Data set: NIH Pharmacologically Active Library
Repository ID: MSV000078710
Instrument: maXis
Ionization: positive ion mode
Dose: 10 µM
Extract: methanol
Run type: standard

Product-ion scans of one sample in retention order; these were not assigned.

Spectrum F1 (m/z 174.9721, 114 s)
1. 114.0896,10
2. 120.9483,28
3. 126.8276,6
4. 138.9502,100
5. 139.0189,10
6. 148.0968,25
7. 156.9524,24
8. 156.9715,46

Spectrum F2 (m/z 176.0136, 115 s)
1. 97.9634,47
2. 100.9567,50
3. 116.9734,22
4. 120.9527,39
5. 138.9485,46
6. 146.0282,33
7. 156.9586,100
8. 159.0719,37
9. 174.0965,57

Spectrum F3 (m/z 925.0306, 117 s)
1. 321.9427,5
2. 566.9398,5
3. 677.9764,10
4. 789.9792,12
5. 791.0002,5
6. 922.0112,100
7. 923.0120,38

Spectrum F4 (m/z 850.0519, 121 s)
1. 299.9260,54
2. 316.8417,61
3. 430.8689,43
4. 440.9712,45
5. 581.9933,46
6. 584.9454,49
7. 627.9700,45
8. 725.6703,51
9. 740.4414,46
10. 808.0046,100

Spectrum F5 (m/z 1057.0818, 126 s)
1. 114.1002,22
2. 136.0742,67
3. 137.0756,20
4. 399.9857,22
5. 754.1259,29
6. 939.5798,23
7. 943.9888,100
8. 944.9601,33
9. 944.9733,25
10. 979.5869,21

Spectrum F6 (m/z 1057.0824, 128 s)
1. 136.0723,65
2. 139.0775,17
3. 140.0298,19
4. 440.8082,18
5. 496.4443,18
6. 500.2789,16
7. 801.5773,17
8. 847.0268,17
9. 943.9897,100
10. 944.9654,27

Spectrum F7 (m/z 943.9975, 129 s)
1. 150.9688,30
2. 327.2175,22
3. 450.1173,15
4. 481.0089,21
5. 498.4731,22
6. 573.7732,15
7. 603.7333,17
8. 700.6254,22
9. 771.6570,15
10. 943.9958,100

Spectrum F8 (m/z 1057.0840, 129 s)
1. 136.0700,100
2. 417.9284,16
3. 469.2947,14
4. 647.0818,15
5. 674.1689,29
6. 738.6768,13
7. 743.3038,19
8. 829.6057,17
9. 943.9924,92
10. 945.0107,21

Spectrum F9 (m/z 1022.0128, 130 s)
1. 94.0957,52
2. 136.8496,32
3. 526.9493,28
4. 528.7969,28
5. 569.7990,31
6. 702.7133,38
7. 936.9455,35
8. 943.9681,50
9. 944.0022,100
10. 944.9743,34

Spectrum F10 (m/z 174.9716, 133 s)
1. 90.9767,45
2. 106.9941,37
3. 115.9638,37
4. 120.9504,29
5. 138.9521,100
6. 142.9871,36
7. 156.9587,79
8. 174.9694,31

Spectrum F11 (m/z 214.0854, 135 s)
1. 90.8988,47
2. 104.9573,22
3. 136.0711,100
4. 150.9565,33
5. 152.9463,48
6. 154.0412,25
7. 154.9293,46
8. 156.9775,36
9. 168.9274,54

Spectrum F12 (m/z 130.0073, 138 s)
1. 117.2857,100

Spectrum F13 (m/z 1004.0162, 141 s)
1. 278.2009,34
2. 455.4114,45
3. 466.0665,36
4. 540.7365,33
5. 566.9094,33
6. 738.6012,34
7. 943.9848,100
8. 945.0738,35
9. 946.0089,30
10. 948.4715,30

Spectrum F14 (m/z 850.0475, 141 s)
1. 108.0219,46
2. 383.2230,38
3. 537.6584,47
4. 660.1188,39
5. 675.9875,41
6. 676.0671,46
7. 684.5395,44
8. 758.6966,62
9. 807.9944,100
10. 809.0165,40

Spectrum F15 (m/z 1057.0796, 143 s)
1. 136.0717,36
2. 260.9128,28
3. 360.8927,24
4. 468.1529,22
5. 853.5856,22
6. 926.8231,24
7. 943.9759,86
8. 944.9937,100
9. 945.0724,23
10. 1024.9153,29

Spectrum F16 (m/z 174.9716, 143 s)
1. 117.0553,25
2. 130.0079,33
3. 138.9514,100
4. 156.9558,53
5. 174.9738,30

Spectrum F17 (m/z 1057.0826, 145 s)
1. 119.9500,39
2. 136.0705,33
3. 651.0529,37
4. 663.1603,37
5. 849.5841,40
6. 872.5020,37
7. 943.9767,100
8. 945.0024,49
9. 946.0234,43
10. 1009.9644,38

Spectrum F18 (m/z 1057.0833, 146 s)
1. 136.0081,19
2. 136.0727,27
3. 136.0916,23
4. 225.0495,24
5. 647.7508,22
6. 724.7916,23
7. 943.6476,22
8. 943.9959,100
9. 944.2103,23
10. 944.9916,24

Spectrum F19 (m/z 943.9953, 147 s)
1. 448.8641,48
2. 528.8062,35
3. 580.8800,36
4. 606.7449,34
5. 628.9431,41
6. 648.1406,39
7. 677.9366,33
8. 706.2159,40
9. 734.4095,35
10. 943.9826,100

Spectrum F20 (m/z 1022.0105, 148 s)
1. 109.8855,5
2. 329.9162,51
3. 657.7532,38
4. 676.7866,29
5. 736.1906,75
6. 822.6150,47
7. 904.6580,34
8. 943.9698,100
9. 944.0146,42
10. 945.0089,35

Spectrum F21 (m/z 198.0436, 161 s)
1. 114.9393,51
2. 118.9687,53
3. 120.9416,31
4. 134.9723,41
5. 138.9484,100
6. 138.9742,34
7. 139.0047,47
8. 139.9497,36
9. 151.0690,12
10. 156.9700,48

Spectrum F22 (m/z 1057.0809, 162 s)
1. 136.0711,60
2. 295.1913,17
3. 467.7695,15
4. 478.8287,17
5. 821.6730,17
6. 928.0775,15
7. 943.9930,100
8. 944.9733,21
9. 946.0010,23
10. 946.4126,14

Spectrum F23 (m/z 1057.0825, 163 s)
1. 136.0703,45
2. 204.8526,18
3. 250.1529,17
4. 690.8031,17
5. 729.0309,21
6. 792.9846,17
7. 871.7492,20
8. 943.9994,100
9. 944.9789,27
10. 944.9931,38

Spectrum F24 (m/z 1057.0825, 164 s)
1. 93.9297,18
2. 136.0721,45
3. 137.0741,34
4. 154.0783,17
5. 519.4784,19
6. 708.9055,19
7. 908.3375,20
8. 943.9982,100
9. 945.0106,37
10. 945.9915,24

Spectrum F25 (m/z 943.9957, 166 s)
1. 136.0637,32
2. 175.0247,23
3. 185.1172,31
4. 457.9719,26
5. 470.8050,21
6. 525.7712,21
7. 654.7242,21
8. 703.9008,22
9. 709.6915,22
10. 943.9917,100

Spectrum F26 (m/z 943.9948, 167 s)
1. 189.1003,93
2. 301.9736,100
3. 395.0290,75
4. 395.4762,77
5. 499.7182,86
6. 567.9666,59
7. 619.7126,87
8. 694.0396,59
9. 705.7028,68
10. 777.5900,73

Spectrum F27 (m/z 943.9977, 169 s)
1. 349.1061,26
2. 368.8003,27
3. 404.4923,28
4. 499.0910,27
5. 578.7806,27
6. 650.3923,23
7. 687.5839,25
8. 815.2101,33
9. 922.0480,25
10. 943.9944,100

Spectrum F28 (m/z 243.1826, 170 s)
1. 69.0971,39
2. 102.0908,100
3. 123.1170,64
4. 135.0464,46
5. 139.9710,46
6. 141.9680,36
7. 142.0130,40
8. 145.0536,43
9. 184.1140,32
10. 202.1106,65

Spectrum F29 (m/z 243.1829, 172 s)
1. 77.8807,24
2. 102.0916,100
3. 103.0926,20
4. 105.0717,21
5. 119.0970,17
6. 123.1168,21
7. 128.1043,16
8. 129.0994,20
9. 133.9707,19
10. 145.0486,19

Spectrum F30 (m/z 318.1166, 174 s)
1. 99.0425,81
2. 105.0635,47
3. 127.0631,56
4. 144.0602,58
5. 159.0654,58
6. 197.0781,48
7. 216.1197,100
8. 242.1340,50
9. 295.1983,51
10. 318.1186,67

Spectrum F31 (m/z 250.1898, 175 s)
1. 116.1067,100
2. 117.0381,41
3. 123.1119,26
4. 124.1166,27
5. 136.0718,29
6. 145.0490,31
7. 159.9870,32
8. 202.1059,53
9. 216.9382,27
10. 238.9113,27

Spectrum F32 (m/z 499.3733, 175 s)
1. 89.0882,29
2. 111.1389,45
3. 116.1073,100
4. 152.8923,30
5. 184.1716,39
6. 249.0021,36
7. 264.8889,38
8. 302.1941,38
9. 385.7444,40
10. 481.3410,33

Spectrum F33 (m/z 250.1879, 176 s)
1. 99.0400,32
2. 102.0939,37
3. 105.0676,41
4. 116.1045,100
5. 123.1161,39
6. 136.0735,46
7. 166.0888,43
8. 171.1078,39
9. 195.9270,44
10. 233.9716,29

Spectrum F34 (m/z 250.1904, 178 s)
1. 102.0907,55
2. 110.0963,29
3. 116.1055,100
4. 120.9461,34
5. 123.1155,50
6. 132.0905,38
7. 171.0998,35
8. 177.9121,35
9. 181.0988,31
10. 196.8977,42

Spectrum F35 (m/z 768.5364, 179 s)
1. 102.0906,62
2. 123.1185,42
3. 184.1689,45
4. 185.1725,60
5. 245.1600,39
6. 302.1961,44
7. 325.2260,43
8. 385.2576,66
9. 467.3350,49
10. 768.5306,100

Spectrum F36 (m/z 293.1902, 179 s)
1. 102.0888,30
2. 123.1165,54
3. 128.1034,22
4. 129.1153,23
5. 145.0481,72
6. 165.1027,20
7. 202.1059,100
8. 223.1813,24
9. 228.1212,24
10. 255.0912,21

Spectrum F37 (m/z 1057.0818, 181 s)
1. 107.9682,32
2. 136.0704,73
3. 171.0895,25
4. 289.1833,24
5. 699.6570,23
6. 880.5812,27
7. 943.9872,100
8. 944.9811,40
9. 945.0263,28
10. 984.5525,25

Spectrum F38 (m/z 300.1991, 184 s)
1. 99.0437,35
2. 116.1054,31
3. 123.1161,47
4. 143.0897,88
5. 145.0079,21
6. 145.0472,81
7. 159.0684,50
8. 202.1033,100
9. 216.1230,47
10. 245.1471,31

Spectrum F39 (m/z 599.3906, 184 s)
1. 123.1208,35
2. 124.1144,33
3. 159.0619,36
4. 216.1211,100
5. 230.0608,40
6. 242.1465,35
7. 327.8987,33
8. 428.7937,34
9. 567.3569,39
10. 599.3834,43

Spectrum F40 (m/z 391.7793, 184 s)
1. 107.0580,57
2. 116.1046,100
3. 118.1064,62
4. 123.1185,40
5. 149.0309,60
6. 184.1275,51
7. 246.0211,47
8. 262.9425,47
9. 270.9487,40
10. 385.2756,40

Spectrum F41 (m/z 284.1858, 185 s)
1. 99.0437,41
2. 123.1140,47
3. 145.0482,100
4. 147.0499,25
5. 162.0479,26
6. 184.1355,30
7. 202.1035,96
8. 203.1089,34
9. 209.1279,26
10. 216.9307,27

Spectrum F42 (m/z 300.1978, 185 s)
1. 80.9223,49
2. 88.9867,33
3. 102.0890,55
4. 123.1168,100
5. 143.0885,35
6. 145.0459,83
7. 146.0571,35
8. 156.0985,36
9. 159.0595,37
10. 202.1090,51

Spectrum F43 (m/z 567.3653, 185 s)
1. 102.0959,21
2. 145.0509,17
3. 202.1034,100
4. 228.1251,16
5. 284.1853,25
6. 415.8640,20
7. 478.0105,16
8. 485.2811,30
9. 486.2838,23
10. 567.3615,39

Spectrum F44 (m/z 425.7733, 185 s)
1. 123.1157,48
2. 143.0951,100
3. 145.0507,36
4. 166.1529,42
5. 184.1314,61
6. 202.1060,100
7. 203.1134,55
8. 227.1358,43
9. 284.1895,57
10. 324.2190,39

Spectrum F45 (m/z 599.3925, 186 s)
1. 102.0872,59
2. 159.0655,91
3. 166.1580,63
4. 184.1761,52
5. 216.1254,100
6. 217.1272,52
7. 302.1973,51
8. 395.0015,61
9. 397.1167,51
10. 416.2091,48

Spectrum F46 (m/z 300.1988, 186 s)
1. 93.0694,38
2. 99.0444,100
3. 102.0891,86
4. 113.9939,23
5. 115.0386,26
6. 128.1060,41
7. 145.0482,69
8. 202.1073,76
9. 223.1336,24
10. 228.1166,30

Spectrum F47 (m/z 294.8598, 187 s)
1. 99.0401,44
2. 123.1151,39
3. 143.0929,61
4. 145.0486,79
5. 159.0650,42
6. 169.0948,38
7. 189.0511,33
8. 202.1053,100
9. 216.1232,95
10. 227.1393,65

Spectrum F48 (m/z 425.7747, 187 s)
1. 102.0878,29
2. 123.1148,53
3. 143.0941,55
4. 145.0509,40
5. 184.1292,42
6. 202.1072,100
7. 235.0414,29
8. 245.1464,35
9. 284.1907,45
10. 285.1787,82

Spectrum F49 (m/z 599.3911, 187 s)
1. 102.0892,79
2. 103.0918,45
3. 159.0668,49
4. 216.1259,100
5. 293.1874,51
6. 298.2084,69
7. 385.2655,58
8. 386.2788,46
9. 527.1413,44
10. 557.5364,49

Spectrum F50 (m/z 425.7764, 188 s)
1. 123.1132,59
2. 170.0444,27
3. 174.1228,28
4. 178.8772,31
5. 184.1330,56
6. 200.0890,27
7. 202.1059,100
8. 256.1604,32
9. 284.1854,29
10. 297.6898,34

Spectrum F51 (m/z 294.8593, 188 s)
1. 102.0918,37
2. 115.0611,29
3. 123.1156,38
4. 143.0920,46
5. 145.0459,100
6. 157.9067,24
7. 165.0055,30
8. 167.1602,24
9. 202.1034,80
10. 216.1428,25

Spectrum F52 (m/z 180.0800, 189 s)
1. 93.0445,16
2. 99.9255,16
3. 139.0519,18
4. 152.0625,49
5. 164.0380,15
6. 165.0593,13
7. 166.9544,19
8. 169.0571,13
9. 177.0610,16
10. 180.0775,100

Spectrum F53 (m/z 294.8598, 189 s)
1. 99.0431,32
2. 102.0878,61
3. 123.1149,44
4. 124.1198,23
5. 143.0952,26
6. 145.0501,100
7. 159.0690,49
8. 162.0733,23
9. 202.1049,51
10. 216.1216,30

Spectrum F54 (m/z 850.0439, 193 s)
1. 139.9098,31
2. 163.9920,33
3. 256.9702,31
4. 262.9908,37
5. 411.9362,48
6. 543.9699,33
7. 695.6612,35
8. 695.9709,35
9. 767.1854,35
10. 807.9896,100

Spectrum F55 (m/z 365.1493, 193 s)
1. 185.0709,13
2. 244.1139,6
3. 249.1026,9
4. 277.0876,10
5. 277.1256,9
6. 287.1308,6
7. 305.1254,100
8. 306.1298,26
9. 315.1095,6
10. 365.1468,16

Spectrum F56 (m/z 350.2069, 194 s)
1. 99.0431,18
2. 115.0611,18
3. 123.1112,51
4. 143.0931,41
5. 145.0483,63
6. 156.1023,31
7. 202.1039,100
8. 216.1208,21
9. 284.1886,17
10. 324.2186,22

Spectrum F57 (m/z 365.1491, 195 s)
1. 145.0449,11
2. 167.0610,15
3. 249.0996,10
4. 275.0746,10
5. 277.1349,11
6. 287.1180,10
7. 305.1275,100
8. 306.1306,30
9. 307.1323,9
10. 365.1531,10

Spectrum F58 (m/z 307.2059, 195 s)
1. 102.0898,77
2. 116.1056,42
3. 117.1069,37
4. 123.1153,100
5. 145.0489,38
6. 146.0546,38
7. 159.0642,88
8. 202.0673,36
9. 202.1016,83
10. 203.1098,36

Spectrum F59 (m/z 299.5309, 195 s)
1. 93.0540,40
2. 101.0213,55
3. 116.1075,100
4. 117.1059,36
5. 142.1244,42
6. 144.0673,34
7. 145.0494,45
8. 159.0684,36
9. 164.8673,34
10. 284.1985,33

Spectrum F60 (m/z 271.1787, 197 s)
1. 116.1075,31
2. 154.0618,33
3. 184.1103,38
4. 185.1194,100
5. 185.9766,35
6. 196.9451,34
7. 198.1277,50
8. 202.1154,35
9. 226.1582,46
10. 227.1522,48
